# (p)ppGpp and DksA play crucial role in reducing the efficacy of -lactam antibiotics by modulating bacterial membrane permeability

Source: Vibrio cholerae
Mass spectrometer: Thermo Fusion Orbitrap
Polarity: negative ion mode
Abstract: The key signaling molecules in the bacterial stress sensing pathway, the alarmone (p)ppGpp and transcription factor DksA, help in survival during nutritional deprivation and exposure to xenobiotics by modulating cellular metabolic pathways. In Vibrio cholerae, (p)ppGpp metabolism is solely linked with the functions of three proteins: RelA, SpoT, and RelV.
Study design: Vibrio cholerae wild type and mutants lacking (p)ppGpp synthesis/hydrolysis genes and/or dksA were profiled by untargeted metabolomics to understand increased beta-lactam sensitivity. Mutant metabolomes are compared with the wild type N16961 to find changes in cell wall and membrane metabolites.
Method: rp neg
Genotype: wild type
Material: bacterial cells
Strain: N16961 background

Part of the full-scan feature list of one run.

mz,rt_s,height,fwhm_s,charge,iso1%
229.952,77,1.0e4,7,-,-
521.104,77,9.9e3,7,-,-
223.918,77,9.7e3,7,-,-
301.935,77,9.6e3,7,-,-
171.947,77,9.6e3,7,-,-
434.030,77,6.2e3,12,-,-
436.025,77,4.5e3,7,-,-
211.023,77,3.0e3,11,-,-
124.040,77,2.9e3,16,-,-
90.996,79,1.1e4,19,-,-
114.019,79,7.6e3,12,-,-
242.028,79,7.1e3,7,-,-
102.933,79,7.1e3,25,-,-
272.958,79,4.7e3,7,-,-
171.103,79,4.2e3,18,-,-
273.966,79,3.7e3,9,-,-
158.978,81,3.3e4,32,-,-
137.036,81,1.9e4,12,-,-
148.044,81,1.5e4,9,-,-
325.089,81,1.4e4,11,-,-
216.031,81,1.1e4,7,-,-
292.966,81,1.0e4,7,-,-
439.097,81,9.8e3,19,-,-
410.028,81,6.5e3,19,-,-
179.983,83,1.8e4,5,-,-
118.051,83,1.7e4,12,-,-
308.099,83,1.3e4,12,-,-
234.062,83,1.1e4,11,-,-
261.851,83,8.4e3,62,-,-
166.051,83,7.8e3,9,-,-
291.036,83,7.2e3,25,-,-
138.907,83,4.1e3,21,-,-
267.955,85,2.9e4,7,-,-
284.864,85,2.8e4,7,-,-
282.866,85,2.3e4,7,-,-
292.895,85,2.1e4,7,-,-
284.958,85,1.7e4,7,-,-
251.983,85,1.6e4,7,-,-
258.000,85,1.5e4,7,-,-
136.863,85,1.5e4,101,-,-
224.921,85,1.4e4,145,-,-
189.040,85,1.3e4,14,-,-
218.067,85,1.2e4,12,-,-
269.956,85,1.1e4,7,-,-
232.932,85,9.9e3,58,-,-
380.940,85,9.9e3,7,-,-
143.935,85,9.3e3,182,-,-
335.943,85,8.8e3,7,-,-
333.982,85,8.1e3,7,-,-
145.942,85,7.4e3,166,-,-
286.861,85,6.9e3,7,-,-
240.049,85,5.9e3,11,-,-
328.059,85,5.7e3,9,-,-
420.010,85,5.7e3,21,-,-
128.878,85,4.8e3,9,-,-
153.868,85,4.3e3,18,-,-
279.857,85,3.7e3,14,-,-
196.885,85,3.4e3,16,-,-
147.939,85,2.8e3,12,-,-
215.017,86,1.9e4,9,-,-
430.038,86,1.4e4,14,-,-
363.048,86,1.2e4,25,-,-
364.056,86,1.2e4,23,-,-
506.973,86,1.1e4,14,-,-
452.020,86,9.5e3,12,-,-
169.012,86,9.5e3,27,-,-
237.000,86,9.1e3,11,-,-
461.976,86,8.9e3,21,-,-
363.035,86,8.4e3,23,-,-
246.955,86,7.3e3,9,-,-
320.864,86,6.4e3,71,-,-
528.956,86,6.0e3,11,-,-
700.078,86,4.8e3,32,-,-
223.902,86,4.7e3,81,-,-
168.949,86,4.6e3,140,-,-
168.887,86,4.6e3,14,-,-
209.919,88,9.8e3,48,-,-
148.939,88,9.7e3,41,-,-
328.904,88,8.1e3,57,-,-
447.028,88,7.1e3,18,-,-
168.836,88,3.9e3,27,-,-
237.898,88,2.7e3,11,-,-
260.916,90,1.2e4,73,-,-
309.857,90,1.0e4,71,-,-
186.934,90,5.5e3,46,-,-
246.864,90,4.7e3,80,-,-
309.870,90,3.4e3,19,-,-
150.916,90,3.3e3,30,-,-
262.912,92,6.4e3,48,-,-
311.852,92,6.1e3,53,-,-
248.887,92,4.2e3,14,-,-
290.945,93,1.4e4,12,-,-
312.927,93,1.3e4,14,-,-
216.880,93,1.3e4,19,-,-
348.977,93,8.8e3,12,-,-
285.942,93,7.9e3,11,-,-
159.887,93,6.9e3,30,-,-
260.162,93,6.6e3,16,-,-
554.078,93,6.6e3,7,-,-
306.927,93,6.5e3,12,-,-
261.813,93,5.9e3,34,-,-
85.029,93,5.6e3,53,-,-
284.838,93,5.4e3,32,-,-
302.899,93,5.2e3,46,-,-
112.040,93,5.1e3,12,-,-
218.876,93,4.7e3,16,-,-
152.925,93,4.0e3,76,-,-
171.030,95,2.2e4,19,-,-
248.979,95,1.8e4,12,-,-
167.021,95,1.6e4,11,-,-
241.899,95,1.4e4,67,-,-
435.958,95,1.3e4,12,-,-
245.895,95,1.3e4,19,-,-
98.956,95,8.4e3,168,-,-
184.955,95,7.8e3,9,-,-
281.905,95,7.5e3,12,-,-
260.983,95,5.7e3,12,-,-
201.802,95,5.5e3,18,-,-
280.916,95,5.0e3,9,-,-
209.949,95,4.3e3,37,-,-
369.844,95,4.0e3,23,-,-
116.921,95,3.8e3,27,-,-
169.834,95,3.2e3,7,-,-
94.925,95,2.6e3,9,-,-
173.009,97,3.2e4,16,-,-
213.002,97,3.2e4,14,-,-
275.997,97,2.4e4,12,-,-
245.947,97,2.2e4,21,-,-
221.067,97,2.0e4,12,-,-
279.908,97,2.0e4,12,-,-
194.924,97,2.0e4,113,-,-
161.045,97,1.8e4,14,-,-
405.029,97,1.8e4,11,-,-
199.941,97,1.5e4,12,-,-
287.942,97,1.3e4,14,-,-
257.044,97,1.2e4,11,-,-
274.972,97,1.2e4,12,-,-
292.945,97,1.0e4,11,-,-
270.961,97,9.3e3,12,-,-
297.979,97,8.9e3,16,-,-
232.988,97,8.9e3,11,-,-
457.940,97,8.8e3,9,-,-
427.011,97,6.9e3,9,-,-
261.942,97,6.8e3,18,-,-
149.045,97,6.4e3,12,-,-
502.847,97,6.2e3,9,-,-
250.976,97,5.7e3,11,-,-
240.903,97,5.6e3,117,-,-
229.937,97,5.5e3,37,-,-
379.906,97,5.5e3,14,-,-
288.987,97,5.2e3,11,-,-
276.929,97,5.2e3,12,-,-
328.971,97,5.1e3,9,-,-
338.859,97,4.8e3,103,-,-
296.963,97,4.3e3,7,-,-
374.914,97,4.1e3,12,-,-
74.025,97,3.8e3,12,-,-
144.923,99,1.5e4,111,-,-
103.920,99,1.3e4,180,-,-
348.859,99,1.2e4,124,-,-
129.936,99,1.1e4,42,-,-
434.859,99,7.8e3,14,-,-
425.912,99,7.4e3,11,-,-
284.063,99,6.8e3,9,-,-
245.114,99,6.4e3,9,-,-
389.862,99,5.8e3,11,-,-
267.929,99,5.6e3,12,-,-
447.894,99,4.7e3,9,-,-
134.988,99,4.5e3,73,-,-
314.927,99,4.5e3,11,-,-
380.914,99,4.4e3,9,-,-
322.887,99,4.4e3,19,-,-
182.919,99,3.9e3,9,-,-
342.960,99,3.4e3,12,-,-
118.932,99,2.9e3,21,-,-
226.900,99,2.7e3,16,-,-
131.035,100,2.2e4,19,-,-
199.899,100,8.2e3,88,-,-
173.057,100,5.3e3,9,-,-
336.859,100,4.6e3,64,-,-
211.915,100,4.2e3,67,-,-
309.880,100,4.1e3,41,-,-
173.926,102,1.5e4,106,-,-
195.968,102,7.8e3,37,-,-
163.897,102,7.2e3,78,-,-
119.907,102,5.6e3,147,-,-
501.912,102,5.4e3,48,-,-
244.885,102,3.4e3,30,-,-
214.893,102,3.3e3,37,-,-
233.947,102,2.9e3,16,-,-
271.006,104,2.6e4,9,-,-
72.993,104,2.3e4,83,-,-
136.028,104,1.6e4,7,-,-
273.121,104,1.3e4,16,-,-
242.888,104,1.0e4,108,-,-
234.956,104,7.1e3,7,-,-
243.099,104,6.9e3,11,-,-
302.944,104,6.4e3,7,-,-
194.989,104,6.4e3,57,-,-
91.235,104,6.1e3,55,-,-
217.850,104,4.1e3,12,-,-
307.896,104,3.6e3,14,-,-
165.929,104,3.4e3,27,-,-
156.895,104,2.9e3,30,-,-
181.037,106,1.8e4,9,-,-
148.919,106,1.6e4,80,-,-
220.009,106,1.1e4,7,-,-
92.025,106,1.1e4,7,-,-
347.941,106,1.0e4,9,-,-
325.959,106,1.0e4,7,-,-
279.954,106,9.3e3,9,-,-
192.990,106,8.5e3,7,-,-
260.977,106,7.2e3,7,-,-
287.996,106,7.2e3,7,-,-
189.871,106,6.6e3,18,-,-
292.988,106,5.9e3,7,-,-
128.878,106,4.5e3,30,-,-
305.861,106,4.4e3,12,-,-
278.853,106,3.8e3,35,-,-
186.929,106,3.3e3,12,-,-
138.890,106,3.2e3,11,-,-
185.994,106,3.0e3,7,-,-
275.880,108,2.5e4,51,-,-
229.874,108,2.5e4,51,-,-
247.046,108,1.9e4,14,-,-
196.023,108,1.7e4,11,-,-
372.070,108,1.0e4,16,-,-
277.877,108,1.0e4,35,-,-
187.874,108,9.3e3,35,-,-
388.891,108,5.3e3,30,-,-
396.891,108,4.6e3,25,-,-
391.888,108,4.2e3,28,-,-
125.024,108,3.2e3,18,-,-
384.862,108,3.0e3,12,-,-
266.851,108,2.9e3,32,-,-
163.941,109,1.8e4,80,-,-
125.873,109,1.7e4,51,-,-
127.870,109,1.2e4,27,-,-
98.025,109,7.0e3,344,-,-
320.904,109,5.3e3,51,-,-
377.844,109,4.7e3,35,-,-
228.905,109,4.1e3,50,-,-
157.863,109,3.8e3,35,-,-
117.936,109,3.7e3,34,-,-
343.867,109,3.1e3,25,-,-
160.061,111,2.6e4,11,-,-
209.834,111,1.7e4,50,-,-
150.983,111,1.2e4,48,-,-
224.909,111,1.2e4,50,-,-
226.909,111,1.0e4,50,-,-
275.919,111,1.0e4,51,-,-
237.930,111,1.0e4,165,-,-
378.919,111,7.5e3,19,-,-
288.120,111,7.3e3,7,-,-
342.825,111,5.0e3,83,-,-
162.893,111,5.0e3,163,-,-
237.908,111,4.7e3,55,-,-
213.873,111,4.3e3,46,-,-
102.028,111,4.3e3,25,-,-
163.040,111,4.0e3,39,-,-
179.936,113,2.0e4,163,-,-
189.932,113,1.2e4,165,-,-
232.932,113,1.0e4,129,-,-
164.947,113,9.5e3,152,-,-
424.818,113,8.7e3,30,-,-
297.901,113,5.0e3,21,-,-
488.829,113,4.5e3,46,-,-
370.886,113,3.9e3,37,-,-
209.927,113,3.4e3,32,-,-
247.885,113,3.2e3,39,-,-
135.050,113,2.6e3,16,-,-
91.015,115,1.5e4,18,-,-
285.874,115,7.7e3,9,-,-
276.978,115,5.9e3,9,-,-
136.894,115,5.1e3,25,-,-
90.774,115,5.1e3,48,-,-
171.103,115,4.6e3,37,-,-
232.915,115,3.5e3,21,-,-
330.131,115,3.0e3,9,-,-
305.932,116,2.5e4,9,-,-
172.962,116,1.8e4,11,-,-
250.979,116,1.7e4,9,-,-
277.937,116,1.6e4,9,-,-
277.842,116,1.5e4,9,-,-
252.997,116,1.2e4,9,-,-
275.845,116,1.2e4,9,-,-
231.015,116,1.1e4,7,-,-
214.929,116,1.1e4,9,-,-
335.857,116,9.1e3,7,-,-
272.959,116,8.0e3,18,-,-
260.934,116,8.0e3,11,-,-
337.854,116,7.9e3,7,-,-
248.983,116,7.7e3,9,-,-
282.916,116,7.1e3,7,-,-
355.914,116,5.7e3,9,-,-
395.901,116,5.6e3,7,-,-
287.871,116,5.4e3,9,-,-
174.959,116,5.1e3,7,-,-
267.895,116,4.7e3,11,-,-
333.938,116,3.9e3,19,-,-
161.009,118,1.6e4,9,-,-
159.030,118,1.4e4,19,-,-
327.914,118,1.2e4,9,-,-
203.937,118,1.1e4,156,-,-
244.962,118,9.0e3,9,-,-
345.885,118,5.1e3,7,-,-
296.915,118,5.0e3,7,-,-
350.903,118,3.9e3,7,-,-
90.993,120,1.6e4,19,-,-
91.011,120,1.0e4,16,-,-
115.015,120,5.5e3,27,-,-
189.040,120,4.1e3,11,-,-
196.885,120,3.2e3,28,-,-
331.064,122,1.9e4,16,-,-
398.049,122,1.5e4,16,-,-
208.935,122,8.3e3,80,-,-
443.866,122,5.8e3,39,-,-
159.887,122,4.9e3,18,-,-
265.951,122,4.8e3,25,-,-
662.102,122,4.5e3,11,-,-
316.875,122,4.4e3,9,-,-
384.936,122,3.9e3,28,-,-
352.854,123,2.8e4,152,-,-
267.999,123,2.6e4,9,-,-
134.866,123,2.2e4,127,-,-
215.104,123,9.8e3,16,-,-
345.942,123,8.0e3,9,-,-
330.995,123,7.3e3,7,-,-
228.007,123,6.5e3,9,-,-
234.856,123,5.9e3,120,-,-
492.806,123,4.8e3,28,-,-
173.007,123,4.6e3,55,-,-
367.907,123,4.1e3,37,-,-
324.846,123,3.8e3,7,-,-
246.965,123,3.8e3,55,-,-
166.833,123,3.8e3,16,-,-
466.036,123,3.2e3,9,-,-
151.040,123,2.7e3,12,-,-
236.930,125,2.4e4,200,-,-
314.005,125,2.2e4,9,-,-
205.936,125,1.6e4,179,-,-
188.056,125,9.9e3,9,-,-
335.987,125,8.8e3,7,-,-
356.831,125,8.6e3,111,-,-
309.013,125,8.3e3,7,-,-
330.899,125,5.3e3,41,-,-
331.058,125,4.8e3,9,-,-
207.976,125,4.3e3,55,-,-
263.956,125,3.7e3,9,-,-
361.872,125,3.7e3,23,-,-
161.850,127,8.1e3,46,-,-
373.209,127,6.9e3,11,-,-
114.990,127,4.6e3,21,-,-
141.019,127,4.5e3,51,-,-
146.931,127,4.4e3,99,-,-
220.845,127,4.1e3,14,-,-
294.953,127,3.4e3,21,-,-
334.880,127,3.2e3,12,-,-
91.014,129,1.7e4,27,-,-
196.944,129,5.5e3,65,-,-
130.944,129,4.2e3,19,-,-
217.850,129,2.9e3,12,-,-
247.046,131,2.5e4,12,-,-
208.912,131,8.5e3,7,-,-
201.802,131,7.6e3,21,-,-
423.933,131,7.1e3,7,-,-
342.964,131,5.0e3,7,-,-
215.129,131,2.9e3,19,-,-
259.816,132,3.1e4,14,-,-
206.915,132,3.0e4,7,-,-
199.805,132,2.7e4,16,-,-
311.924,132,2.7e4,11,-,-
281.855,132,2.5e4,7,-,-
279.010,132,2.5e4,7,-,-
200.972,132,2.4e4,11,-,-
329.929,132,2.3e4,7,-,-
251.913,132,2.3e4,7,-,-
233.947,132,2.1e4,11,-,-
232.988,132,2.1e4,11,-,-
204.993,132,1.8e4,11,-,-
257.947,132,1.7e4,7,-,-
223.979,132,1.7e4,7,-,-
284.932,132,1.6e4,9,-,-
355.945,132,1.6e4,7,-,-
218.945,132,1.6e4,7,-,-
274.976,132,1.5e4,9,-,-
300.992,132,1.5e4,7,-,-
176.975,132,1.3e4,9,-,-
278.932,132,1.3e4,9,-,-
233.934,132,1.2e4,7,-,-
301.896,132,1.1e4,7,-,-
282.971,132,1.1e4,7,-,-
268.959,132,1.0e4,9,-,-
196.960,132,9.6e3,11,-,-
236.969,132,9.0e3,7,-,-
282.841,132,9.0e3,9,-,-
222.830,132,8.7e3,12,-,-
172.954,132,8.5e3,7,-,-
379.912,132,8.3e3,7,-,-
199.942,132,8.2e3,7,-,-
